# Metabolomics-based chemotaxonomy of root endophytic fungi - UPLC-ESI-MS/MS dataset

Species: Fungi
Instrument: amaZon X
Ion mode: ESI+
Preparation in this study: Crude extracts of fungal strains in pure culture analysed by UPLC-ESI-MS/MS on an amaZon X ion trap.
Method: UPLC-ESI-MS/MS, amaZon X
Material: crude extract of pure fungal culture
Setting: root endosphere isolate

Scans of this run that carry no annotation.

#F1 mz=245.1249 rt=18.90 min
172.936:100 120.145:76 221.925:26 217.058:19 237.084:15 198.896:13 234.022:12 215.099:11 242.897:10 136.022:9 185.053:9 201.959:8 200.100:7 235.107:6 203.087:6 169.115:6 170.802:6 200.959:5 135.075:5 226.771:5 219.909:5 171.043:5 222.772:4

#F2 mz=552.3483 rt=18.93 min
361.825:100 491.300:36 492.149:27 362.881:27 522.774:22 494.012:20 491.886:19 549.288:17 495.797:17 533.674:17 534.236:16 359.913:14 489.572:13 488.773:13 509.201:13 493.322:13 492.777:13 490.356:13 542.791:12 498.040:12 455.057:11 523.871:11 492.966:11 532.554:11 510.769:11 452.856:11 496.207:10 519.854:10

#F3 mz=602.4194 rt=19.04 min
580.240:100 557.708:74 585.522:65 399.336:58 592.116:55 526.022:49 516.397:40 570.178:39 582.303:36 558.633:30 600.397:29 461.961:29 556.116:28 508.741:24 592.353:23 582.653:20 584.177:14 443.833:13 584.583:13 541.708:10 589.520:9 556.404:8 560.705:6 582.985:6 580.486:5 591.798:5

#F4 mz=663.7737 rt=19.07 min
607.222:100 551.290:85 495.228:49 552.186:43 607.361:28 608.330:27 496.143:18 606.711:18 647.273:17 553.070:15 490.490:15 648.523:12 537.774:12 642.652:7 644.397:6 545.210:6 553.254:6 622.048:6 615.928:6 657.462:5 642.214:5 497.151:5 552.535:5 609.397:5 409.334:5 641.928:5 599.867:4

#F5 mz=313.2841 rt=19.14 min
109.118:100 257.233:60 237.091:47 221.260:36 243.116:34 272.212:26 283.803:22 121.053:20 310.803:18 239.147:18 292.803:18 237.991:16 267.240:15 140.991:15 135.107:15 155.053:14 277.308:14 124.990:10 237.250:10 280.231:10 289.054:9 291.837:8 149.084:8 295.991:7 122.897:7 311.096:7 285.303:6 111.020:5

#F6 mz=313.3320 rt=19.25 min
287.179:100 109.145:63 237.089:60 295.116:55 265.147:52 253.085:48 292.834:47 173.084:46 311.278:44 121.116:44 257.249:41 293.960:41 162.959:39 254.834:32 136.928:29 187.179:25 272.116:25 238.272:24 213.084:17 221.178:15 200.990:12 286.146:9 283.955:5

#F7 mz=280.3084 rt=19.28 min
180.019:100 263.118:14 181.860:11 153.002:10 120.011:10 181.019:7 253.050:6 219.991:5 264.866:5 246.834:5 182.052:4

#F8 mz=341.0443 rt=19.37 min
321.077:100 322.132:93 323.293:79 235.178:55 324.053:45 308.147:42 317.928:40 222.872:35 295.709:35 338.741:31 306.030:28 143.147:28 311.115:26 265.084:26 295.100:25 296.741:25 300.897:24 254.115:23 293.825:23 327.959:22 327.209:19 281.898:19 137.175:18 321.356:15 261.208:13 277.146:11 278.083:10 159.084:8
